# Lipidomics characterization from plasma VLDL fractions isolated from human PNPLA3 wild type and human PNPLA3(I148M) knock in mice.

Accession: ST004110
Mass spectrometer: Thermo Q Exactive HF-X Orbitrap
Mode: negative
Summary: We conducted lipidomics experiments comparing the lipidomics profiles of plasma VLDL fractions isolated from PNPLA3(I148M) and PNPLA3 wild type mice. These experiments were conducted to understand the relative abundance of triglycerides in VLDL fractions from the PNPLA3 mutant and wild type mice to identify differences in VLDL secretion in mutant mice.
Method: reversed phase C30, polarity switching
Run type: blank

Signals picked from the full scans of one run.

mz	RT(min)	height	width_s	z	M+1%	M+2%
511.4366	22.66	1.7e5	29	-	-	-
675.6683	22.66	1.6e5	8	-	-	-
250.1594	22.66	1.4e5	10	-	-	-
718.7539	22.66	1.2e5	16	-	-	-
204.9700	22.68	2.3e5	132	-	-	-
264.9344	22.68	1.7e5	8	-	-	-
1230.0569	22.68	1.5e5	16	-	-	-
1239.1318	22.68	1.4e5	16	-	-	-
948.9432	22.68	1.4e5	4	-	-	-
1100.9787	22.68	1.3e5	8	-	-	-
959.0011	22.69	2.1e5	55	-	-	-
638.6212	22.69	1.8e5	10	-	-	-
315.0819	22.69	1.6e5	16	-	-	-
229.0375	22.69	1.5e5	12	-	-	-
805.7970	22.69	1.2e5	9	-	-	-
385.1349	22.69	1.2e5	7	-	-	-
850.8320	22.71	2.2e5	42	-	-	-
1029.8747	22.71	1.8e5	53	-	-	-
218.0780	22.71	1.8e5	29	-	-	-
857.9093	22.71	1.6e5	17	-	-	-
829.8390	22.71	1.6e5	8	-	-	-
233.9306	22.71	1.5e5	10	-	-	-
1011.8717	22.71	1.5e5	7	-	-	-
707.7242	22.71	1.3e5	14	-	-	-
853.8522	22.71	1.3e5	17	-	-	-
795.7808	22.72	2.3e5	70	-	-	-
294.9512	22.72	2.1e5	118	-	-	-
300.9761	22.72	2.0e5	24	-	-	-
750.7427	22.72	1.9e5	7	-	-	-
558.5034	22.72	1.7e5	12	-	-	-
987.0328	22.72	1.7e5	4	-	-	-
717.7157	22.72	1.7e5	69	-	-	-
314.9528	22.72	1.6e5	16	-	-	-
906.8955	22.72	1.5e5	14	-	-	-
511.4553	22.72	1.4e5	23	-	-	-
844.8960	22.72	1.4e5	7	-	-	-
442.8949	22.72	1.3e5	10	-	-	-
820.8223	22.74	2.8e5	11	-	-	-
249.2197	22.74	2.4e5	5	-	-	-
710.6484	22.74	2.2e5	30	-	-	-
